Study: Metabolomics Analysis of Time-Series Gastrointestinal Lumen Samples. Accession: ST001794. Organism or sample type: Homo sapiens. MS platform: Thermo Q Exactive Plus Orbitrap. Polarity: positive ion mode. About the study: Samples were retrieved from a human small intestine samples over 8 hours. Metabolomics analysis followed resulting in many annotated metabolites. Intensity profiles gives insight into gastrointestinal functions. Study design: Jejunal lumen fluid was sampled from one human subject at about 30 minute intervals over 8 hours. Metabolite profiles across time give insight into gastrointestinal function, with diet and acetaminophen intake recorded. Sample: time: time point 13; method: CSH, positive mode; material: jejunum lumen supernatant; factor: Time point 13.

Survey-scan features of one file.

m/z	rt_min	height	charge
548.4694	11.78	1.5e5	-
384.3683	11.78	1.2e5	-
397.3807	11.79	3.3e5	-
297.2914	11.79	2.6e5	-
214.9572	11.79	2.1e5	-
339.3465	11.79	1.7e5	-
214.1462	11.80	8.0e5	-
142.0044	11.80	4.8e5	-
159.0366	11.80	2.7e5	-
214.1062	11.80	5.5e5	-
745.6292	11.80	4.0e5	-
399.3962	11.80	1.9e5	-
271.2430	11.80	1.9e5	-
371.3170	11.81	5.1e5	-
159.0273	11.81	2.1e5	-
795.7813	11.82	8.9e5	1
181.4222	11.82	7.7e5	-
287.2747	11.82	6.8e5	-
1439.3295	11.82	6.6e5	-
751.7125	11.82	5.6e5	-
370.3839	11.82	4.6e5	-
728.7132	11.82	4.2e5	-
737.6980	11.82	3.2e5	-
357.8348	11.82	2.6e5	-
159.3722	11.82	2.1e5	-
173.1333	11.82	1.3e5	-
217.0987	11.82	1.2e5	-
304.1757	11.83	7.4e5	-
725.7784	11.83	5.2e5	-
750.7151	11.83	3.0e5	-
781.7659	11.84	5.2e5	-
236.1685	11.84	4.5e5	-
724.3458	11.84	3.0e5	-
259.2431	11.85	8.9e5	-
181.1766	11.85	8.5e5	-
203.1802	11.85	8.4e5	-
189.1644	11.85	8.0e5	-
215.1802	11.85	7.1e5	-
754.7379	11.85	7.1e5	-
273.2588	11.85	6.6e5	-
447.3485	11.85	6.2e5	1
780.7620	11.85	6.0e5	-
159.2604	11.85	5.6e5	-
217.1958	11.85	5.5e5	-
181.4273	11.85	5.0e5	-
313.2903	11.85	4.9e5	-
159.1174	11.85	4.8e5	-
131.0861	11.85	4.7e5	-
386.3799	11.85	4.6e5	-
205.1960	11.85	4.5e5	-
201.1645	11.85	4.3e5	-
299.2744	11.85	4.0e5	-
245.2276	11.85	3.7e5	-
163.1486	11.85	3.6e5	-
145.1017	11.85	3.5e5	-
159.1532	11.85	3.3e5	-
358.0851	11.85	3.2e5	-
159.0416	11.85	3.1e5	-
261.2587	11.85	3.0e5	-
129.0703	11.85	3.0e5	-
1417.3467	11.85	2.9e5	-
128.0625	11.85	2.9e5	-
766.7467	11.85	2.9e5	-
350.2553	11.85	2.8e5	-
1440.3332	11.85	1.6e5	-
140.9979	11.85	1.5e5	-
358.3371	11.85	1.4e5	-
301.2902	11.85	1.3e5	-
233.2273	11.85	8.6e5	-
279.1601	11.85	7.9e5	1
133.1017	11.85	7.8e5	-
214.1504	11.85	7.3e5	-
229.1962	11.85	6.8e5	-
247.2432	11.85	6.0e5	-
285.2588	11.85	5.7e5	-
274.2752	11.85	3.5e5	-
738.7114	11.85	1.8e5	-
121.0288	11.85	1.6e5	-
419.3176	11.86	1.5e5	-
180.1026	11.87	1.6e5	-
214.0747	11.88	7.1e5	-
214.0307	11.88	6.6e5	-
356.9106	11.88	1.4e5	-
196.1808	11.89	1.6e5	-
288.9232	11.90	2.3e5	-
218.0853	11.90	2.1e5	-
666.8384	11.91	1.3e5	-
429.2417	11.92	4.0e5	-
498.9030	11.92	2.6e5	-
566.8910	11.92	1.3e5	-
304.2623	11.92	1.3e5	-
908.8678	11.93	4.1e5	1
302.1417	11.93	1.3e5	-
914.8269	11.93	1.3e5	-
734.8275	11.94	1.2e5	-
530.8626	11.94	2.7e5	-
237.0766	11.94	1.7e5	-
978.9460	11.94	1.5e5	-
151.0971	11.94	1.5e5	-
223.2174	11.94	1.2e5	-
438.3500	11.95	3.1e5	-
732.6729	11.95	1.7e5	-
1125.0506	11.95	1.6e5	1
178.1345	11.95	1.6e5	-
320.2574	11.96	4.1e5	-
213.2279	11.96	2.1e5	-
744.8536	11.96	1.3e5	-
232.1150	11.96	1.2e5	-
187.0624	11.97	3.1e5	-
336.2521	11.97	2.8e5	-
318.2417	11.97	2.5e5	-
258.1507	11.97	1.6e5	-
243.9426	11.97	1.4e5	-
422.3279	11.97	2.0e5	-
196.1810	11.97	1.8e5	-
217.1057	11.97	1.4e5	-
676.8664	11.98	2.0e5	-
803.5461	11.98	1.3e5	-
180.1026	11.99	1.4e5	-
1127.0671	12.00	8.3e5	1
198.1774	12.00	3.1e5	-
1132.0223	12.00	2.8e5	1
130.1617	12.00	2.5e5	-
159.0272	12.01	1.8e5	-
753.7336	12.02	1.2e5	-
757.6856	12.03	1.6e5	-
187.1269	12.03	1.2e5	-
369.3528	12.04	8.2e5	1
409.3846	12.05	3.7e5	-
752.7307	12.05	2.4e5	-
214.1130	12.05	1.9e5	-
252.2331	12.05	1.2e5	-
356.3172	12.05	1.2e5	-
214.1500	12.06	7.8e5	-
692.8370	12.06	1.8e5	-
140.9979	12.06	1.3e5	-
214.0362	12.06	6.1e5	-
214.0333	12.07	8.9e5	-
214.1096	12.07	3.5e5	-
214.1163	12.07	1.5e5	-
214.0612	12.07	1.4e5	-
372.0481	12.08	1.4e5	-
160.0316	12.08	1.2e5	-
760.8286	12.09	2.7e5	1
215.1058	12.09	1.3e5	-
400.8293	12.09	1.2e5	-
188.0545	12.09	5.6e5	-
294.2441	12.09	3.7e5	-
515.4263	12.09	1.9e5	-
341.3177	12.09	1.6e5	-
400.3994	12.09	1.5e5	-
391.3093	12.09	1.3e5	-
450.3432	12.09	1.2e5	-
462.8752	12.09	1.2e5	-
199.1820	12.09	1.2e5	-
215.1516	12.09	1.2e5	-
450.3593	12.10	3.9e5	-
284.9945	12.10	1.4e5	-
344.8675	12.10	1.4e5	-
415.3911	12.11	1.6e5	-
1195.1294	12.12	8.2e5	1
1200.0844	12.12	2.0e5	-
198.1968	12.12	1.5e5	-
472.4380	12.13	1.3e5	-
304.1793	12.14	1.5e5	-
142.0043	12.14	4.8e5	-
213.2287	12.14	2.1e5	-
214.9578	12.14	2.1e5	-
398.3838	12.14	2.1e5	-
140.9977	12.14	1.5e5	-
192.1391	12.15	1.8e5	-
549.4731	12.15	1.4e5	-
138.0919	12.15	1.3e5	-
206.8946	12.15	1.3e5	-
144.1388	12.15	1.2e5	-
663.4556	12.15	1.2e5	-
343.3333	12.16	2.3e5	-
121.0289	12.16	2.0e5	-
409.3845	12.16	1.9e5	-
535.4572	12.16	1.5e5	-
624.8504	12.16	1.3e5	-
285.2911	12.17	1.3e5	-
135.1021	12.18	5.9e5	-
212.0752	12.18	4.7e5	-
199.1701	12.18	1.3e5	-
372.3208	12.18	1.2e5	-
125.1078	12.19	8.9e5	-
172.2066	12.19	4.1e5	-
200.1928	12.19	1.8e5	-
130.1648	12.19	1.4e5	-
177.0222	12.19	1.2e5	-
241.1744	12.20	5.8e5	-
1263.1908	12.20	2.8e5	1
263.2381	12.20	1.6e5	-
130.1865	12.20	1.2e5	-
214.0360	12.20	6.0e5	-
478.4310	12.20	1.2e5	2
217.0982	12.22	1.3e5	-
316.2147	12.23	1.2e5	-
214.1164	12.23	2.1e5	-
